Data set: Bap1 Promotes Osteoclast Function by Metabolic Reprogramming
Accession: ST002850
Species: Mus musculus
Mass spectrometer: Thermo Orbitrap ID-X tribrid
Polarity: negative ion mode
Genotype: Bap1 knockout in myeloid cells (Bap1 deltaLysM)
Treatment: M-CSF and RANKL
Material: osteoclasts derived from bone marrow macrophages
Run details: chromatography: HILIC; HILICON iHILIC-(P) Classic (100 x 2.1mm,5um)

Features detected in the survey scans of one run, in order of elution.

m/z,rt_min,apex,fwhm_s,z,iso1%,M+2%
173.046,1.04,8.0e3,27,-,-,-
92.022,1.04,7.5e3,36,-,-,-
239.060,1.07,3.5e4,10,-,-,-
165.041,1.07,3.3e4,15,-,-,-
285.222,1.07,3.0e4,7,-,-,-
169.087,1.07,2.9e4,10,-,-,-
607.386,1.07,2.7e4,8,1,41,-
329.047,1.07,2.6e4,8,-,-,-
130.087,1.07,2.3e4,66,-,-,-
772.532,1.07,2.0e4,5,-,-,-
146.926,1.07,1.9e4,5,-,-,-
682.284,1.07,1.7e4,10,-,-,-
313.078,1.07,1.6e4,7,-,-,-
149.009,1.07,1.4e4,13,-,-,-
171.066,1.07,1.4e4,22,-,-,-
215.092,1.07,1.4e4,27,-,-,-
113.061,1.07,1.3e4,17,-,-,-
127.040,1.07,1.1e4,25,-,-,-
161.082,1.07,1.1e4,18,-,-,-
96.009,1.07,8.8e3,30,-,-,-
124.040,1.07,8.4e3,37,-,-,-
139.076,1.07,6.0e3,17,-,-,-
214.145,1.09,3.9e4,7,-,-,-
143.071,1.09,3.8e4,10,-,-,-
375.275,1.09,3.8e4,7,-,-,-
400.307,1.09,3.6e4,7,-,-,-
159.066,1.09,3.5e4,20,-,-,-
712.291,1.09,3.5e4,12,-,-,-
459.203,1.09,3.3e4,5,-,-,-
869.568,1.09,3.2e4,12,-,-,-
241.119,1.09,3.1e4,7,-,-,-
434.266,1.09,3.1e4,7,-,-,-
223.028,1.09,3.1e4,10,-,-,-
361.187,1.09,3.0e4,5,-,-,-
206.163,1.09,2.8e4,7,-,-,-
247.044,1.09,2.8e4,5,-,-,-
74.025,1.09,2.6e4,61,-,-,-
185.082,1.09,2.4e4,22,-,-,-
247.171,1.09,2.4e4,7,-,-,-
710.315,1.09,2.4e4,7,-,-,-
854.591,1.09,2.3e4,7,-,-,-
556.304,1.09,2.1e4,7,-,-,-
384.312,1.09,2.1e4,8,-,-,-
395.244,1.09,2.0e4,8,-,-,-
591.394,1.09,1.8e4,7,-,-,-
262.579,1.09,1.8e4,7,-,-,-
272.162,1.09,1.7e4,7,-,-,-
585.343,1.09,1.7e4,12,-,-,-
125.900,1.09,1.7e4,8,-,-,-
403.306,1.09,1.7e4,7,-,-,-
324.291,1.09,1.6e4,5,-,-,-
133.066,1.09,1.6e4,7,-,-,-
347.171,1.09,1.4e4,5,-,-,-
316.188,1.09,1.3e4,8,-,-,-
357.214,1.09,1.1e4,13,-,-,-
184.098,1.09,8.2e3,8,-,-,-
97.066,1.09,7.7e3,13,-,-,-
97.030,1.09,6.9e3,12,-,-,-
77.014,1.09,6.2e3,27,-,-,-
181.087,1.09,6.1e3,8,-,-,-
165.067,1.09,5.8e3,17,-,-,-
127.897,1.09,4.8e3,7,-,-,-
793.538,1.12,3.8e4,13,1,34,-
335.110,1.12,3.5e4,8,-,-,-
866.557,1.12,3.1e4,10,-,-,-
846.581,1.12,3.1e4,13,-,-,-
261.134,1.12,3.0e4,7,-,-,-
173.497,1.12,2.5e4,12,-,-,-
819.554,1.12,2.4e4,12,-,-,-
233.103,1.12,2.2e4,7,-,-,-
197.097,1.12,2.0e4,8,-,-,-
526.258,1.12,1.5e4,7,-,-,-
806.558,1.12,1.4e4,8,-,-,-
125.899,1.12,1.4e4,10,-,-,-
121.076,1.12,1.3e4,7,-,-,-
790.520,1.12,1.3e4,17,1,70,-
114.020,1.12,1.3e4,12,-,-,-
206.082,1.12,1.1e4,12,-,-,-
253.087,1.12,6.3e3,15,-,-,-
115.030,1.12,5.0e3,12,-,-,-
194.013,1.15,3.2e4,10,-,-,-
171.121,1.15,2.5e4,7,-,-,-
286.177,1.15,2.3e4,17,-,-,-
766.520,1.15,2.1e4,12,1,55,-
163.113,1.15,2.0e4,7,-,-,-
193.087,1.15,2.0e4,10,-,-,-
178.062,1.15,1.4e4,8,-,-,-
227.092,1.15,1.3e4,12,-,-,-
200.129,1.15,1.1e4,7,-,-,-
826.554,1.15,9.3e3,10,-,-,-
177.034,1.15,9.1e3,8,-,-,-
144.057,1.15,7.5e3,13,-,-,-
204.981,1.15,7.3e3,7,-,-,-
169.050,1.15,7.1e3,12,-,-,-
133.050,1.15,6.4e3,26,-,-,-
343.198,1.15,6.1e3,12,-,-,-
125.061,1.15,4.8e3,15,-,-,-
321.086,1.18,2.2e4,7,-,-,-
130.041,1.18,1.6e4,13,-,-,-
177.014,1.18,1.4e4,7,-,-,-
99.045,1.18,1.1e4,32,-,-,-
237.092,1.18,1.1e4,17,-,-,-
219.031,1.18,1.1e4,7,-,-,-
738.490,1.18,8.2e3,10,-,-,-
134.061,1.18,7.4e3,12,-,-,-
530.326,1.18,7.1e3,8,-,-,-
164.072,1.18,6.5e3,20,-,-,-
283.155,1.18,5.8e3,8,-,-,-
142.041,1.18,5.7e3,19,-,-,-
780.542,1.18,5.6e3,15,-,-,-
221.093,1.21,3.3e4,5,-,-,-
89.024,1.21,3.0e4,82,-,-,-
464.315,1.21,2.8e4,8,-,-,-
131.035,1.21,2.3e4,8,-,-,-
99.009,1.21,1.8e4,7,-,-,-
176.997,1.21,1.8e4,7,-,-,-
171.023,1.21,1.7e4,10,-,-,-
118.041,1.21,1.6e4,10,-,-,-
157.050,1.21,1.5e4,25,-,-,-
314.209,1.21,1.4e4,7,-,-,-
764.505,1.21,1.4e4,10,-,-,-
105.046,1.21,1.3e4,8,-,-,-
132.057,1.21,1.2e4,13,-,-,-
251.150,1.21,1.2e4,7,-,-,-
136.040,1.21,1.1e4,32,-,-,-
735.530,1.21,1.1e4,7,-,-,-
337.089,1.21,1.0e4,7,-,-,-
111.045,1.21,9.9e3,12,-,-,-
82.030,1.21,9.8e3,20,-,-,-
110.025,1.21,9.4e3,18,-,-,-
317.160,1.21,7.8e3,12,-,-,-
854.594,1.21,7.4e3,7,-,-,-
158.061,1.21,7.4e3,10,-,-,-
134.036,1.21,6.9e3,15,-,-,-
270.812,1.21,6.2e3,15,-,-,-
197.118,1.21,4.6e3,7,-,-,-
476.279,1.23,3.8e4,7,-,-,-
763.562,1.23,3.2e4,10,1,54,-
120.057,1.23,2.8e4,12,-,-,-
177.023,1.23,2.8e4,7,-,-,-
159.085,1.23,2.5e4,10,-,-,-
761.544,1.23,2.1e4,7,-,-,-
151.040,1.23,2.0e4,8,-,-,-
143.035,1.23,1.9e4,39,-,-,-
180.034,1.23,1.7e4,7,-,-,-
632.321,1.23,1.5e4,7,-,-,-
227.104,1.23,1.4e4,7,-,-,-
466.295,1.23,1.2e4,7,-,-,-
85.004,1.23,1.2e4,17,-,-,-
189.077,1.23,9.1e3,13,-,-,-
778.524,1.23,8.4e3,8,-,-,-
247.119,1.23,7.8e3,8,-,-,-
177.077,1.23,7.5e3,15,-,-,-
112.040,1.23,7.4e3,25,-,-,-
94.030,1.23,7.3e3,19,-,-,-
229.065,1.23,7.1e3,12,-,-,-
231.087,1.23,5.6e3,17,-,-,-
126.056,1.23,5.2e3,22,-,-,-
125.024,1.23,5.1e3,15,-,-,-
257.103,1.23,4.6e3,15,-,-,-
133.041,1.23,4.5e3,24,-,-,-
199.061,1.23,3.9e3,14,-,-,-
243.087,1.23,3.4e3,14,-,-,-
106.041,1.26,3.7e4,12,-,-,-
178.027,1.26,3.3e4,8,-,-,-
357.061,1.26,3.3e4,8,-,-,-
144.066,1.26,3.1e4,8,-,-,-
133.992,1.26,3.0e4,7,-,-,-
450.263,1.26,2.5e4,7,1,26,-
229.145,1.26,1.9e4,8,-,-,-
125.036,1.26,1.6e4,12,-,-,-
146.908,1.26,1.4e4,8,-,-,-
169.062,1.26,1.4e4,8,-,-,-
108.020,1.26,9.7e3,8,-,-,-
267.091,1.26,6.9e3,7,-,-,-
121.031,1.26,5.1e3,10,-,-,-
122.025,1.26,4.5e3,22,-,-,-
68.014,1.29,2.7e4,19,-,-,-
582.377,1.29,2.5e4,7,-,-,-
97.041,1.29,2.0e4,15,-,-,-
69.009,1.29,2.0e4,10,-,-,-
109.041,1.29,1.9e4,13,-,-,-
226.552,1.29,1.8e4,8,-,-,-
144.045,1.29,1.6e4,10,-,-,-
81.046,1.29,1.6e4,12,-,-,-
630.341,1.29,1.5e4,8,-,-,-
146.025,1.29,1.5e4,8,-,-,-
161.045,1.29,1.4e4,8,-,-,-
843.563,1.29,1.4e4,12,-,-,-
424.247,1.29,1.3e4,7,-,-,-
460.328,1.29,1.1e4,7,-,-,-
258.146,1.29,1.0e4,15,-,-,-
606.342,1.29,9.7e3,5,1,47,-
566.346,1.29,9.4e3,7,-,-,-
158.046,1.29,8.6e3,10,-,-,-
205.029,1.29,7.9e3,7,-,-,-
201.124,1.29,7.5e3,12,-,-,-
610.372,1.29,7.3e3,10,-,-,-
68.996,1.29,6.0e3,13,-,-,-
111.056,1.29,5.0e3,17,-,-,-
146.046,1.29,4.4e3,21,-,-,-
155.035,1.29,4.3e3,7,-,-,-
291.145,1.29,3.9e3,8,-,-,-
540.331,1.32,3.5e4,8,-,-,-
568.362,1.32,2.9e4,7,-,-,-
437.268,1.32,2.6e4,7,-,-,-
580.325,1.32,2.5e4,8,-,-,-
137.036,1.32,2.5e4,8,-,-,-
565.361,1.32,2.3e4,7,-,-,-
237.134,1.32,2.3e4,7,-,-,-
100.023,1.32,2.1e4,7,-,-,-
92.025,1.32,2.0e4,17,-,-,-
75.009,1.32,2.0e4,59,-,-,-
400.220,1.32,1.9e4,8,-,-,-
126.905,1.32,1.7e4,69,-,-,-
217.108,1.32,1.2e4,13,-,-,-
288.157,1.32,1.0e4,12,-,-,-
136.051,1.32,1.0e4,12,-,-,-
819.562,1.32,9.5e3,12,-,-,-
516.273,1.32,9.3e3,8,-,-,-
86.025,1.32,9.2e3,17,-,-,-
568.325,1.32,9.0e3,7,-,-,-
139.051,1.32,7.2e3,24,-,-,-
127.051,1.32,7.1e3,31,-,-,-
134.894,1.32,6.8e3,19,-,-,-
150.002,1.32,6.7e3,7,-,-,-
93.046,1.32,5.9e3,12,-,-,-
96.985,1.32,5.9e3,19,-,-,-
269.139,1.32,5.0e3,8,-,-,-
307.166,1.32,4.6e3,15,-,-,-
251.104,1.32,4.1e3,14,-,-,-
141.020,1.32,3.8e3,22,-,-,-
101.036,1.32,3.4e3,21,-,-,-
162.023,1.35,3.7e4,7,-,-,-
318.113,1.35,3.3e4,5,-,-,-
537.332,1.35,3.2e4,7,-,-,-
157.062,1.35,3.2e4,8,-,-,-
193.108,1.35,2.8e4,8,-,-,-
80.965,1.35,2.6e4,25,-,-,-
435.252,1.35,2.2e4,7,-,-,-
138.056,1.35,2.1e4,10,-,-,-
190.029,1.35,1.3e4,7,-,-,-
227.140,1.35,1.0e4,10,-,-,-
248.973,1.35,9.2e3,12,-,-,-
494.325,1.35,9.0e3,7,-,-,-
238.109,1.35,7.3e3,32,-,-,-
213.012,1.35,4.9e3,9,-,-,-
78.959,1.35,4.3e3,14,-,-,-
93.019,1.35,3.9e3,17,-,-,-
245.093,1.35,3.6e3,15,-,-,-
124.051,1.35,3.5e3,15,-,-,-
750.542,1.35,3.2e3,12,-,-,-
542.311,1.37,3.0e4,7,-,-,-
100.004,1.37,2.5e4,9,-,-,-
542.347,1.37,2.3e4,7,-,-,-
96.977,1.37,2.1e4,19,-,-,-
360.312,1.37,1.9e4,5,-,-,-
163.022,1.37,1.7e4,5,-,-,-
174.023,1.37,1.5e4,17,-,-,-
164.015,1.37,1.4e4,5,-,-,-
164.018,1.37,1.4e4,5,-,-,-
204.067,1.37,1.2e4,9,-,-,-
187.109,1.37,1.1e4,10,-,-,-
147.030,1.37,8.9e3,24,-,-,-
217.119,1.37,8.3e3,10,-,-,-
182.013,1.37,8.0e3,7,-,-,-
381.204,1.37,6.0e3,8,-,-,-
120.067,1.37,3.1e3,15,-,-,-
201.088,1.40,2.1e4,10,-,-,-
84.951,1.40,1.2e4,7,-,-,-
316.285,1.40,1.0e4,7,-,-,-
355.198,1.40,1.0e4,7,-,-,-
329.183,1.40,7.2e3,12,-,-,-
136.077,1.40,4.4e3,17,-,-,-
156.066,1.40,4.1e3,14,-,-,-
149.047,1.40,3.3e3,14,-,-,-
191.013,1.43,3.0e4,7,-,-,-
241.073,1.43,2.2e4,5,-,-,-
124.007,1.43,1.5e4,10,-,-,-
111.009,1.43,7.5e3,7,-,-,-
274.141,1.43,7.3e3,9,-,-,-
844.574,1.43,6.8e3,10,-,-,-
156.001,1.43,4.6e3,14,-,-,-
107.050,1.43,3.3e3,10,-,-,-
178.062,1.43,2.1e3,10,-,-,-
112.004,1.43,2.1e3,129,-,-,-
137.061,1.43,2.0e3,9,-,-,-
112.052,1.46,3.4e4,7,-,-,-
147.023,1.46,2.8e4,5,-,-,-
125.001,1.46,2.6e4,5,-,-,-
120.012,1.46,2.5e4,5,-,-,-
179.035,1.46,2.4e4,7,-,-,-
215.129,1.46,2.1e4,5,-,-,-
272.260,1.46,1.5e4,5,-,-,-
142.051,1.46,1.4e4,12,-,-,-
172.098,1.46,9.9e3,9,-,-,-
155.046,1.46,9.1e3,14,-,-,-
244.130,1.46,9.0e3,5,-,-,-
289.102,1.46,6.6e3,12,-,-,-
144.030,1.46,5.9e3,17,-,-,-
219.087,1.46,3.8e3,14,-,-,-
127.076,1.46,3.0e3,16,-,-,-
135.020,1.46,2.0e3,10,-,-,-
157.052,1.46,1.8e3,21,-,-,-
168.014,1.49,3.6e4,5,-,-,-
167.021,1.49,3.6e4,5,1,18,-
229.135,1.49,3.5e4,5,-,-,-
149.987,1.49,1.8e4,10,-,-,-
190.018,1.49,1.6e4,14,-,-,-
154.947,1.49,1.5e4,9,-,-,-
748.531,1.49,1.0e4,10,-,-,-
106.981,1.49,7.9e3,9,-,-,-
582.343,1.49,6.5e3,7,-,-,-
166.014,1.49,6.0e3,7,-,-,-
119.035,1.49,5.6e3,22,-,-,-
115.015,1.49,5.1e3,7,-,-,-
166.023,1.49,4.7e3,5,-,-,-
232.925,1.49,3.8e3,5,-,-,-
146.926,1.49,3.3e3,21,-,-,-
270.102,1.49,2.6e3,14,-,-,-
103.015,1.49,2.5e3,12,-,-,-
156.999,1.49,2.1e3,12,-,-,-
83.025,1.52,2.8e4,9,-,-,-
281.099,1.52,2.6e4,14,-,-,-
166.016,1.52,1.2e4,10,-,-,-
158.987,1.52,8.1e3,7,-,-,-
133.087,1.52,4.6e3,9,-,-,-
276.932,1.52,3.4e3,17,-,-,-
501.284,1.52,3.2e3,12,-,-,-
480.312,1.55,2.9e3,14,-,-,-
253.087,1.55,1.7e3,18,-,-,-
146.966,1.58,7.0e3,11,-,-,-
235.954,1.58,6.4e3,16,-,-,-
296.082,1.58,3.0e3,11,-,-,-
115.921,1.58,2.1e3,18,-,-,-
273.076,1.58,1.3e3,11,-,-,-
122.044,1.58,1.2e3,9,-,-,-
166.051,1.61,2.0e4,14,1,10,-
215.838,1.61,3.7e3,9,-,-,-
339.926,1.61,3.1e3,12,-,-,-
107.036,1.64,2.3e3,12,-,-,-
165.067,1.64,1.6e3,20,-,-,-
92.034,1.67,5.8e3,7,-,-,-
723.522,1.67,1.6e3,14,-,-,-
89.050,1.67,1.5e3,9,-,-,-
356.104,1.67,1.4e3,9,-,-,-
89.044,1.67,1.4e3,14,-,-,-
89.033,1.67,1.2e3,11,-,-,-
89.045,1.67,1.2e3,11,-,-,-
112.051,1.69,3.0e4,9,-,-,-
121.041,1.69,1.9e4,78,-,-,-
186.045,1.69,1.6e4,11,-,-,-
89.027,1.69,1.6e4,12,-,-,-
89.028,1.69,7.4e3,9,-,-,-
89.028,1.69,5.8e3,12,-,-,-
89.018,1.69,3.0e3,9,-,-,-
206.024,1.69,3.0e3,18,-,-,-
115.021,1.69,2.4e3,11,-,-,-
95.050,1.69,1.6e3,21,-,-,-
116.959,1.69,1.5e3,18,-,-,-
89.276,1.69,1.4e3,9,-,-,-
139.076,1.69,1.3e3,18,-,-,-
94.979,1.72,1.3e4,12,-,-,-
196.028,1.72,8.7e3,19,-,-,-
94.983,1.72,4.8e3,7,-,-,-
114.936,1.75,3.6e4,9,-,-,-
93.009,1.75,2.5e4,23,-,-,-
194.906,1.75,1.3e4,9,-,-,-
89.027,1.75,9.4e3,16,-,-,-
258.921,1.75,5.0e3,16,-,-,-
89.031,1.75,3.0e3,11,-,-,-
143.046,1.75,2.3e3,32,-,-,-
336.899,1.75,2.0e3,12,-,-,-
89.050,1.75,1.8e3,12,-,-,-
138.019,1.75,1.4e3,16,-,-,-
89.014,1.75,1.3e3,9,-,-,-
88.773,1.75,1.2e3,7,-,-,-
155.001,1.78,3.9e4,36,-,-,-
153.998,1.78,3.7e4,5,-,-,-
99.020,1.78,1.4e4,18,-,-,-
181.050,1.78,1.4e4,14,1,11,-
172.061,1.78,5.4e3,14,-,-,-
199.072,1.78,3.4e3,18,-,-,-
150.023,1.78,3.2e3,20,-,-,-
196.073,1.78,3.1e3,16,-,-,-
193.029,1.78,2.4e3,9,-,-,-
163.061,1.78,2.1e3,28,-,-,-
229.135,1.81,1.9e4,38,1,17,-
293.176,1.81,1.2e4,20,-,-,-
181.029,1.81,9.6e3,12,-,-,-
273.124,1.81,4.1e3,18,-,-,-
169.062,1.81,3.3e3,23,-,-,-
259.120,1.81,2.7e3,9,-,-,-
152.059,1.84,1.6e3,7,-,-,-
74.025,1.87,1.4e4,9,-,-,-
117.034,1.87,6.9e3,27,-,-,-
152.011,1.87,5.6e3,14,-,-,-
79.957,1.87,4.9e3,11,-,-,-
151.989,1.87,4.3e3,9,-,-,-
112.999,1.87,3.9e3,23,-,-,-
